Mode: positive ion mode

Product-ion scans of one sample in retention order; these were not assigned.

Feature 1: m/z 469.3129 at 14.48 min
197.894 45
200.950 48
204.912 28
221.136 28
223.137 27
225.046 24
225.873 28
226.894 29
226.950 41
245.118 78
245.130 63
259.904 30
262.921 47
267.100 39
268.906 43
268.964 43
283.174 100
284.172 26
284.190 23
292.222 23
307.168 27
316.940 24
329.170 24
331.925 45
333.033 38
344.992 25
372.236 28
436.931 24

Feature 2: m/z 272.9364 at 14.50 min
197.039 15
197.088 28
199.153 22
209.132 18
212.149 20
212.930 15
215.078 21
217.134 23
219.058 23
222.973 23
224.048 18
224.062 24
225.057 100
225.099 20
226.064 16
226.184 27
227.048 29
232.996 21
233.045 16
233.057 23
239.125 34
240.128 18
244.266 24
254.120 16
254.215 18
256.277 25
271.244 22
271.279 20

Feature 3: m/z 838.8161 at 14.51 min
198.958 6
216.927 3
225.059 3
226.951 100
226.981 5
242.930 4
253.946 4
267.927 3
270.977 3
288.926 4
361.027 10
362.927 16
362.951 5
363.026 4
363.931 3
388.929 3
430.907 14
435.045 4
464.970 3
498.901 9
536.768 3
566.872 8
566.888 9
566.901 7
585.897 4
634.876 5
702.869 6
770.839 7

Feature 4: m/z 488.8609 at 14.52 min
200.952 27
204.095 12
216.924 39
218.918 29
225.051 34
226.953 100
227.959 22
247.034 18
251.045 10
254.906 11
254.977 10
255.968 11
259.924 11
263.930 10
270.987 10
285.024 11
304.969 10
305.145 10
305.830 11
312.952 13
374.902 12
402.163 12
439.065 14
440.065 14
468.451 10
469.805 18
471.435 11
471.797 15

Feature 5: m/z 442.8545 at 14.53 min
198.963 21
200.956 19
219.173 34
221.143 20
224.280 20
226.954 100
226.975 21
232.910 19
260.886 64
262.884 43
266.075 20
271.153 23
281.808 21
295.953 21
300.102 21
304.965 24
306.901 38
314.935 20
325.947 23
340.107 21
340.938 21
348.161 21
357.306 20
393.959 21
412.171 23
431.922 21
440.314 26
441.297 45

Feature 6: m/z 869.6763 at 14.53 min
200.956 9
225.056 9
226.951 100
226.989 8
227.956 14
233.179 5
242.923 6
376.748 5
378.904 6
385.178 6
404.904 10
424.926 7
430.911 11
438.102 5
451.290 5
458.867 8
462.888 6
498.929 7
518.941 7
554.890 6
566.894 8
576.930 5
618.898 5
626.860 6
674.868 6
732.956 5
822.868 5
869.663 5

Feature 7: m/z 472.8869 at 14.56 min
200.953 100
200.976 8
201.947 6
216.943 6
225.056 19
226.885 10
226.955 11
238.905 8
242.921 10
244.886 6
247.950 6
276.888 6
291.054 6
294.924 20
325.006 6
326.932 6
327.059 7
336.926 26
336.944 6
338.835 6
355.021 7
377.321 6
404.863 7
408.023 6
408.952 7
413.262 6
446.810 6
455.364 7

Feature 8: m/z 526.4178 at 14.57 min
194.933 12
198.950 29
200.950 22
200.978 12
203.067 19
216.926 20
225.058 40
226.952 100
226.977 13
227.965 12
233.983 12
256.956 17
279.809 16
288.924 15
289.942 12
294.937 21
320.947 18
327.202 95
328.212 18
336.929 18
345.020 12
352.899 12
362.923 17
387.995 20
450.954 18
469.339 16
524.618 16
526.420 37

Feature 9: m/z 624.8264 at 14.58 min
200.955 11
216.926 11
216.941 13
225.054 62
226.055 10
226.953 100
226.975 17
257.223 9
265.047 12
288.922 13
290.858 9
311.008 13
315.016 10
327.017 13
349.261 9
351.009 13
352.896 42
354.905 12
390.010 9
404.993 10
420.880 20
420.909 12
422.868 18
422.886 16
430.915 19
460.004 11
461.921 10
465.007 11

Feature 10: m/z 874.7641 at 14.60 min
200.958 6
226.951 100
226.989 10
239.230 7
239.240 7
242.926 8
245.226 7
247.234 8
263.236 9
264.243 7
361.021 8
362.927 28
398.819 7
430.915 20
436.870 6
575.507 33
575.536 18
576.507 14
576.532 9
577.523 75
577.586 6
578.527 13
578.545 8
601.439 7
601.519 52
602.532 25
872.777 6
874.760 22

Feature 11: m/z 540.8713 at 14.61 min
200.953 55
218.918 7
225.052 29
226.950 51
229.217 7
232.903 7
250.996 6
270.982 14
294.918 15
296.861 9
296.991 7
306.888 9
322.960 8
327.025 11
327.202 35
332.028 6
336.930 100
361.037 10
379.022 10
387.993 7
404.918 28
454.042 7
471.801 12
472.900 8
478.829 9
483.850 10
485.820 8
493.416 7

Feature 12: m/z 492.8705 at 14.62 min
203.030 8
216.924 13
218.919 12
219.176 8
219.879 10
220.934 11
223.069 8
226.952 55
233.246 11
251.147 10
273.060 8
283.182 14
288.922 100
312.064 8
326.163 11
327.019 13
331.931 14
332.999 9
334.927 8
362.871 10
400.816 9
420.808 9
433.336 10
438.879 9
440.860 8
464.000 14
466.003 11
466.023 13

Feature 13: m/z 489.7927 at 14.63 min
200.993 11
216.927 55
225.050 21
226.949 100
226.977 15
252.974 12
253.878 11
255.980 13
279.295 14
284.969 15
287.033 11
288.923 36
288.940 20
295.995 11
306.929 10
317.082 12
320.951 10
352.901 19
355.838 13
384.918 12
384.954 11
384.999 11
416.880 11
422.890 11
439.071 12
471.780 11
487.344 10
489.796 14

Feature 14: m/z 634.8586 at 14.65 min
225.055 46
226.039 4
226.952 100
226.979 5
227.001 4
242.931 4
288.924 5
293.052 5
294.941 17
295.976 5
302.983 4
306.993 4
361.032 24
362.930 78
362.974 4
363.940 5
369.979 4
383.004 5
406.974 4
413.270 5
415.833 4
415.884 5
430.918 49
431.927 4
465.243 4
469.983 4
498.903 14
567.921 4

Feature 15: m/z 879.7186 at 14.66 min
198.961 8
226.953 100
226.978 5
227.952 5
257.964 6
294.917 4
294.937 7
304.981 5
361.039 12
362.920 7
362.934 7
379.028 9
430.913 27
472.907 5
488.000 5
523.882 6
524.918 6
540.903 5
575.505 10
576.513 5
578.542 6
580.870 5
599.494 10
623.487 7
623.498 5
623.508 8
699.998 4
746.901 5

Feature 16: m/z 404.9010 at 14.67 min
195.116 26
195.126 18
195.138 15
198.958 16
200.954 100
203.067 11
216.925 32
222.883 12
225.055 27
225.076 11
226.955 12
239.933 11
248.061 11
249.923 12
267.964 11
268.104 14
270.979 12
275.900 11
276.870 13
288.922 15
298.076 15
311.065 11
336.944 11
338.928 12
340.864 13
346.053 12
379.021 16
403.207 14

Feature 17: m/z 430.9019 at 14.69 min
214.925 2
225.055 11
226.951 100
226.974 14
227.059 2
227.956 5
293.042 3
294.942 3
295.950 2
361.030 3
362.928 3

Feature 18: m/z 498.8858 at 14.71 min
198.964 3
225.055 23
226.054 4
226.952 100
226.982 3
227.007 2
227.955 3
242.921 3
283.175 4
293.030 4
293.044 5
294.931 3
294.944 4
322.964 3
361.023 8
361.033 7
361.037 6
362.928 14
363.025 3
364.917 2
388.980 2
430.924 3

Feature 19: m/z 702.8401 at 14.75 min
200.952 9
200.965 9
216.928 14
225.056 12
226.953 100
267.093 7
294.931 8
294.942 14
361.035 24
362.925 60
387.989 8
414.964 8
430.917 100
430.949 6
430.965 6
431.917 7
432.877 6
471.853 10
478.975 7
496.972 6
497.009 8
498.905 14
498.925 14
499.920 6
525.886 10
560.871 8
566.893 25
634.890 8

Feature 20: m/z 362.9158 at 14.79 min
194.997 8
195.957 9
197.202 9
198.085 8
203.058 9
208.877 12
216.907 8
218.999 10
220.881 7
225.039 17
225.052 96
225.074 10
226.895 12
226.953 100
227.058 9
227.971 14
234.862 13
236.246 8
248.939 8
294.881 10
295.118 8
297.260 9
305.279 8
315.946 11
321.900 9
322.923 12
323.168 10
336.933 9

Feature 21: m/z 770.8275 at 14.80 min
200.953 4
216.924 12
225.051 6
226.952 100
227.960 6
265.047 4
267.930 4
293.031 4
294.924 5
294.941 10
361.026 9
362.927 17
395.005 4
413.382 4
420.883 5
428.960 5
430.917 22
496.034 4
497.043 4
498.900 22
498.938 4
499.904 4
561.977 4
566.902 4
634.879 20
654.913 4
655.273 4
702.844 8

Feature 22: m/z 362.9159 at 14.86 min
203.049 9
219.038 11
225.016 8
225.056 86
225.083 11
225.926 11
226.048 16
226.059 16
226.955 100
244.905 8
252.974 10
272.130 12
273.217 8
276.865 11
289.937 9
293.046 16
294.934 19
294.953 9
296.098 11
303.124 9
303.935 10
305.956 8
317.035 10
329.231 9
329.247 14
336.927 9
360.317 13
361.073 14

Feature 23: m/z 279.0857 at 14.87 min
194.994 6
199.032 5
200.024 4
201.048 100
202.049 7
203.073 11
203.091 6
203.141 7
209.061 9
219.058 63
219.079 6
219.174 4
220.058 14
220.172 8
221.034 8
221.934 6
222.014 8
225.159 8
233.151 10
235.167 8
236.034 7
238.137 7
245.140 6
248.068 5
257.744 5
261.229 7
264.144 9
275.969 4

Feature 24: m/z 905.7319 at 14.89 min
216.921 8
225.051 14
226.952 100
227.955 15
228.975 9
264.241 17
288.916 11
294.937 24
336.925 9
362.925 43
370.879 11
430.915 20
599.502 17
600.506 31
603.533 33
604.539 28
604.598 13
605.547 18
606.556 13
621.487 16
625.527 30
626.521 14
702.870 10
770.857 11
901.820 18
902.792 17
902.814 23
903.822 22

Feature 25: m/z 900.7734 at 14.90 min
225.056 4
226.952 60
227.955 5
242.928 6
245.227 4
261.219 4
261.234 4
263.239 23
270.981 5
272.940 7
320.942 4
337.274 6
337.289 7
341.304 7
346.887 6
362.941 6
430.915 14
498.896 5
599.479 5
599.504 54
600.513 27
603.541 100
603.585 7
603.627 7
604.540 52
604.678 5
605.551 11
883.781 8

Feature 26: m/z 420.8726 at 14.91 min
200.096 6
205.980 9
216.924 100
218.921 15
220.879 7
225.054 21
226.048 6
226.946 34
226.950 37
228.972 7
243.136 8
250.803 6
259.154 6
272.981 7
274.887 7
277.902 6
282.891 7
288.929 11
300.906 6
301.801 6
303.034 12
305.041 6
322.906 6
322.962 20
325.950 8
332.226 7
363.011 6
380.068 8

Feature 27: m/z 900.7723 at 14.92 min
216.928 3
225.056 4
226.952 36
242.929 4
256.968 4
263.236 8
263.251 5
263.278 3
267.269 6
319.262 4
337.277 4
341.308 4
362.921 4
402.851 3
422.887 3
430.914 6
599.507 56
599.583 3
600.514 24
601.501 3
601.516 3
603.534 100
603.594 7
604.539 40
605.549 8
605.570 3
883.766 4
883.785 4

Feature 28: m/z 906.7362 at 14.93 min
225.051 11
226.950 100
227.955 17
242.927 12
250.185 9
294.942 13
303.226 14
361.033 16
362.903 11
362.929 36
394.927 9
430.916 32
566.877 10
599.495 14
599.513 11
600.511 29
603.537 63
604.533 39
605.545 9
621.493 18
622.487 13
625.521 67
626.510 13
626.540 18
627.526 24
702.880 17
770.862 9
838.830 11

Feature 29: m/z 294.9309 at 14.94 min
197.000 9
197.945 8
198.904 5
201.073 5
203.068 13
210.214 4
220.140 10
221.118 9
225.056 55
226.058 6
226.952 100
227.892 11
230.129 4
231.229 8
232.130 4
250.158 7
258.143 5
258.987 7
268.119 7
276.878 7
283.937 4
293.170 8
293.286 7

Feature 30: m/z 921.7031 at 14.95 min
214.931 5
216.924 5
218.936 4
225.056 8
226.953 100
226.986 4
242.930 5
267.926 6
284.961 6
288.938 5
290.879 4
294.935 10
362.928 24
383.022 4
430.910 15
450.981 5
461.953 5
472.941 4
478.846 5
492.890 5
524.907 4
528.919 5
584.996 4
614.923 5
716.958 4
814.875 4
874.902 5
897.906 4

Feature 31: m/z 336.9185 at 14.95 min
195.121 23
196.977 17
200.952 18
202.877 14
207.872 17
212.211 17
222.959 28
223.201 21
225.056 100
225.076 16
226.903 15
226.945 15
240.985 31
243.059 19
250.906 26
252.947 14
254.955 20
259.209 14
259.800 10
267.128 15
271.877 14
274.963 16
277.910 12
281.055 11
285.991 18
307.960 17
311.054 14
323.140 11

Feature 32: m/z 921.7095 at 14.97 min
198.953 8
199.959 5
226.952 100
226.975 14
226.995 8
228.953 8
242.918 8
256.962 8
267.921 7
294.944 10
295.924 7
308.118 5
336.935 7
361.034 8
362.923 27
379.069 5
430.920 12
436.934 5
456.878 5
498.908 9
566.875 7
648.009 5
733.748 5
759.319 5
781.823 5
785.989 5
834.384 6
921.715 69

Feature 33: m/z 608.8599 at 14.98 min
200.952 47
216.927 16
220.935 11
225.049 21
225.063 11
226.952 50
255.230 10
265.044 14
284.957 12
285.019 13
285.089 10
294.919 13
308.938 8
311.037 18
336.925 100
336.962 15
382.897 11
404.918 42
406.978 9
431.921 10
442.874 8
447.008 9
472.905 29
474.911 10
485.373 8
498.935 11
538.987 10
592.589 8

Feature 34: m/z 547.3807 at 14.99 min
198.958 7
211.026 13
225.058 11
226.055 6
226.951 35
272.942 8
293.041 5
300.891 5
305.140 100
305.173 12
306.141 20
323.146 25
324.144 4
325.149 4
333.031 5
336.802 5
356.915 5
362.931 5
410.851 5
410.890 5
453.783 5
471.797 7
478.776 5
478.932 5
486.898 5
489.810 9
503.851 5
522.068 6

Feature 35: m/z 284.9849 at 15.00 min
195.101 33
199.038 53
207.226 46
210.098 60
211.116 44
212.948 37
216.919 100
218.927 35
224.128 37
225.913 35
227.136 39
227.965 42
230.171 25
243.186 49
245.116 51
251.178 39
251.219 46
269.208 42
269.226 51
269.291 35
273.186 23
275.102 25
283.176 35
283.272 56

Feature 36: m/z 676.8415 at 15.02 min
198.959 32
200.954 67
200.971 32
201.169 10
210.975 10
216.924 20
225.055 41
226.952 100
232.910 11
265.045 14
270.986 11
278.738 12
290.942 12
311.039 10
336.927 17
362.933 26
379.021 18
404.904 17
404.924 27
414.919 9
430.923 10
472.909 32
472.929 24
495.267 20
499.848 10
540.900 19
634.878 10
664.458 12

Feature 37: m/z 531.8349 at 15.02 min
198.956 17
200.950 36
225.053 58
226.954 100
232.915 20
250.969 17
288.924 19
300.064 14
318.797 14
329.208 29
329.220 40
330.910 30
336.930 26
338.838 16
347.223 17
361.028 19
368.872 16
381.799 26
408.782 17
426.794 18
429.011 19
464.029 14
465.234 15
471.800 20
489.799 43
515.414 19
516.416 17
529.522 15

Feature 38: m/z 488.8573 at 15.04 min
200.955 23
201.860 9
208.886 9
216.922 36
225.053 31
226.952 100
236.931 10
247.032 9
265.112 9
270.977 10
271.075 9
282.896 8
285.820 9
293.042 14
294.044 9
306.945 9
308.941 8
308.973 8
309.180 9
351.003 8
365.205 9
366.904 9
375.044 9
402.826 10
422.997 20
423.135 9
428.826 13
448.932 9

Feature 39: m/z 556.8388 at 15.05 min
200.952 13
200.960 23
216.921 24
216.938 17
218.922 11
225.059 39
226.950 100
240.918 13
247.030 15
256.958 12
256.974 13
272.946 22
281.904 15
284.910 20
284.966 12
288.926 22
294.938 11
296.796 14
336.815 12
351.000 17
352.878 11
352.900 41
354.813 11
371.230 20
420.877 12
444.895 12
504.845 15
513.057 11

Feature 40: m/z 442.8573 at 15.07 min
198.956 26
211.888 27
218.866 25
219.171 50
223.146 25
225.060 53
226.946 68
236.065 24
236.979 25
257.961 23
260.889 100
262.929 23
289.836 23
304.900 50
306.893 72
306.913 26
318.908 27
324.829 25
329.042 25
336.955 28
374.860 27
394.020 30
412.876 23
412.976 23
415.004 45
424.336 23
427.977 30
441.302 49

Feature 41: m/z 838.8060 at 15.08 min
198.956 6
200.956 6
216.921 4
225.055 9
226.055 6
226.899 3
226.952 100
226.971 20
227.954 5
242.930 7
247.032 4
288.925 4
294.942 6
294.954 3
300.900 3
314.932 4
352.904 4
361.027 9
362.928 22
430.914 12
430.931 7
498.902 7
546.919 3
565.519 4
566.888 14
566.904 10
608.874 3
702.860 14

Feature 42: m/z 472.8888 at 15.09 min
197.142 5
200.952 100
207.881 4
225.058 15
226.952 20
226.982 8
236.901 4
268.907 5
268.966 8
270.971 18
272.942 8
272.989 4
276.120 5
294.922 11
311.051 9
336.928 20
352.826 5
361.028 7
374.952 5
379.029 7
399.833 5
404.968 7
413.262 7
413.267 9
446.975 5
454.342 5
470.326 7
471.338 14

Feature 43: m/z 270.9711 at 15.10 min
197.080 11
197.140 17
200.954 8
201.191 8
203.071 15
205.081 8
212.071 7
215.828 6
219.140 13
225.055 100
226.076 16
231.059 11
238.154 19
239.147 17
245.121 13
250.904 6
251.227 12
253.162 11
253.218 12
254.254 9
255.170 17
256.875 7

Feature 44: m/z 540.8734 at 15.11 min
198.960 12
200.953 92
208.979 9
216.918 14
225.056 28
226.953 62
226.969 16
242.955 16
265.045 23
270.985 14
288.922 23
327.201 20
330.848 14
334.912 10
335.041 19
336.814 12
336.926 100
352.902 19
361.030 20
362.018 14
362.928 13
378.981 9
379.026 22
404.920 26
459.735 9
472.915 16
476.935 9
525.412 9

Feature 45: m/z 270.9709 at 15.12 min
200.115 17
205.094 13
208.179 14
210.054 16
213.086 20
219.208 13
219.922 18
220.195 16
225.043 32
225.054 100
225.090 16
226.059 24
231.115 17
241.305 7
251.069 10
251.198 20
253.213 16
254.144 20
257.174 8
269.279 10

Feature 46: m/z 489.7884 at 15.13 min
198.951 12
209.983 6
216.921 35
216.934 7
218.921 11
225.051 21
226.953 100
238.151 8
243.145 8
272.936 7
275.009 7
284.983 11
288.934 19
293.047 7
308.914 6
327.023 7
331.928 7
335.905 7
344.978 8
352.910 8
354.893 8
355.012 11
356.914 8
361.016 7
410.777 11
425.242 7
470.817 7
471.797 11

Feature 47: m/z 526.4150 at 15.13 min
198.968 11
200.957 26
225.052 29
226.951 100
227.956 14
232.903 10
255.973 11
257.250 10
260.897 10
272.944 13
275.901 14
288.919 15
306.937 14
325.892 10
327.017 12
327.202 77
328.207 19
334.921 21
348.295 10
361.045 9
406.031 10
412.852 11
420.890 11
482.719 10
484.397 15
486.868 9
487.824 10
523.599 10

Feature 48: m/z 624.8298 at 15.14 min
200.954 20
216.924 24
220.937 17
225.054 16
226.951 100
227.052 17
232.911 11
265.041 10
272.969 12
288.924 15
334.933 10
352.899 20
361.025 23
362.929 23
374.924 12
402.912 11
420.888 36
422.880 12
422.992 12
430.916 12
430.938 14
438.854 11
464.894 10
488.872 13
490.865 12
492.867 12
558.862 10
600.087 10

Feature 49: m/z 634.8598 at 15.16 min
216.928 4
225.055 31
226.060 6
226.952 100
226.977 10
242.926 4
265.047 4
280.942 5
281.904 6
294.925 4
306.891 4
325.008 5
336.797 6
354.810 4
361.029 21
361.052 5
362.032 4
362.929 55
363.936 5
426.780 4
427.056 4
430.914 47
430.943 6
457.878 4
457.892 6
497.004 8
498.900 24
498.928 4

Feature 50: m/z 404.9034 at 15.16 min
195.124 35
200.952 100
203.875 9
217.947 10
222.883 9
225.051 29
226.952 14
241.099 10
242.906 8
243.217 10
244.199 8
266.178 8
269.867 8
277.956 9
279.060 8
286.927 9
307.994 10
311.275 10
317.158 9
327.306 10
330.830 10
337.203 9
339.035 9
343.030 9
349.064 11
375.189 10
403.278 9
403.333 9

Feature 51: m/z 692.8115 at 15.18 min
216.926 7
218.919 8
225.050 17
226.953 100
227.959 7
247.039 8
256.961 10
265.042 13
288.927 6
293.249 6
313.887 8
327.019 9
327.233 6
348.928 7
352.901 15
354.891 7
362.927 7
362.957 8
372.984 7
393.938 6
395.002 9
407.090 6
420.883 15
420.932 10
430.915 23
430.933 7
435.974 8
504.857 12
